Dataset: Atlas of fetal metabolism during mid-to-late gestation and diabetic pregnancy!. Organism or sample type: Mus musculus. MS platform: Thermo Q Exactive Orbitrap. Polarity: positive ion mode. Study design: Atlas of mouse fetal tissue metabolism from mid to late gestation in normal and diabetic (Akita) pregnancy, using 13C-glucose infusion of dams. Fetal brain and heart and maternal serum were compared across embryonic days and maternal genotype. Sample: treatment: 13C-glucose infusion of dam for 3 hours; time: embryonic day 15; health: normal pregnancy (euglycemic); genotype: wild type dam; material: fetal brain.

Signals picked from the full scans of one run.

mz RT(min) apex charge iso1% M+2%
300.173 3.91 1.6e4 - - -
447.356 3.91 1.5e4 - - -
208.063 3.91 1.3e4 - - -
122.060 3.91 1.3e4 - - -
170.080 3.91 1.2e4 - - -
314.178 3.91 1.2e4 - - -
228.231 3.96 1.5e5 - - -
167.083 3.96 1.3e5 - - -
212.086 3.96 1.2e5 - - -
149.059 3.96 9.1e4 - - -
118.065 3.96 6.3e4 - - -
190.086 3.96 6.1e4 - - -
111.055 3.96 5.0e4 - - -
326.145 3.96 4.8e4 - - -
149.080 3.96 4.6e4 - - -
355.092 3.96 4.4e4 - - -
294.153 3.96 4.0e4 - - -
91.054 3.96 3.6e4 - - -
114.098 3.96 3.5e4 - - -
207.112 3.96 3.3e4 - - -
333.110 3.96 2.7e4 - - -
624.209 3.96 2.2e4 - - -
254.122 3.96 1.5e4 - - -
174.127 3.96 1.5e4 - - -
225.134 3.96 1.3e4 - - -
226.106 3.96 1.3e4 - - -
173.116 3.96 1.2e4 - - -
197.153 3.96 1.1e4 - - -
331.164 4.01 1.5e5 1 32 -
166.092 4.01 1.4e5 - - -
404.216 4.01 1.3e5 1 28 -
212.084 4.01 1.1e5 - - -
210.050 4.01 1.0e5 - - -
188.067 4.01 9.9e4 - - -
166.095 4.01 9.2e4 - - -
181.052 4.01 8.0e4 - - -
212.176 4.01 6.5e4 - - -
120.065 4.01 6.5e4 - - -
131.049 4.01 5.7e4 - - -
212.057 4.01 5.2e4 - - -
336.191 4.01 4.5e4 - - -
166.097 4.01 3.8e4 - - -
107.049 4.01 3.4e4 - - -
548.295 4.01 2.7e4 - - -
472.179 4.01 2.7e4 - - -
120.095 4.01 2.6e4 - - -
244.062 4.01 2.6e4 - - -
352.122 4.01 2.5e4 - - -
180.032 4.01 2.5e4 - - -
77.038 4.01 2.3e4 - - -
346.130 4.01 2.3e4 - - -
148.133 4.01 1.4e4 - - -
374.104 4.01 1.4e4 - - -
113.060 4.01 1.4e4 - - -
166.028 4.07 1.9e5 1 11 -
166.110 4.07 1.9e5 - - -
166.064 4.07 1.3e5 1 17 -
166.059 4.07 9.0e4 - - -
382.199 4.07 7.1e4 - - -
212.013 4.07 6.9e4 - - -
166.056 4.07 5.3e4 - - -
138.054 4.07 5.2e4 - - -
252.143 4.07 4.9e4 - - -
114.080 4.07 3.9e4 - - -
166.145 4.07 3.3e4 - - -
324.127 4.07 3.1e4 - - -
421.136 4.07 2.9e4 - - -
169.133 4.07 2.1e4 - - -
203.102 4.07 2.0e4 - - -
115.058 4.07 2.0e4 - - -
526.216 4.07 2.0e4 - - -
81.045 4.07 1.9e4 - - -
180.101 4.07 1.9e4 - - -
230.157 4.07 1.8e4 - - -
277.183 4.07 1.8e4 - - -
158.139 4.07 1.8e4 - - -
113.035 4.07 1.8e4 - - -
116.062 4.07 1.7e4 - - -
262.192 4.07 1.6e4 - - -
104.061 4.07 1.4e4 - - -
446.166 4.07 1.4e4 - - -
198.123 4.07 1.2e4 - - -
184.117 4.13 7.3e4 - - -
227.138 4.13 4.7e4 - - -
330.058 4.13 3.3e4 - - -
329.083 4.13 2.9e4 - - -
229.235 4.13 2.6e4 - - -
437.168 4.13 2.4e4 - - -
215.102 4.13 1.8e4 - - -
150.076 4.13 1.7e4 - - -
361.138 4.13 1.4e4 - - -
332.144 4.13 1.3e4 - - -
189.073 4.18 4.8e4 - - -
164.037 4.18 3.6e4 - - -
252.124 4.18 3.5e4 - - -
478.145 4.18 3.4e4 - - -
248.063 4.18 2.1e4 - - -
320.095 4.18 2.1e4 - - -
201.123 4.18 1.6e4 - - -
164.074 4.18 1.5e4 - - -
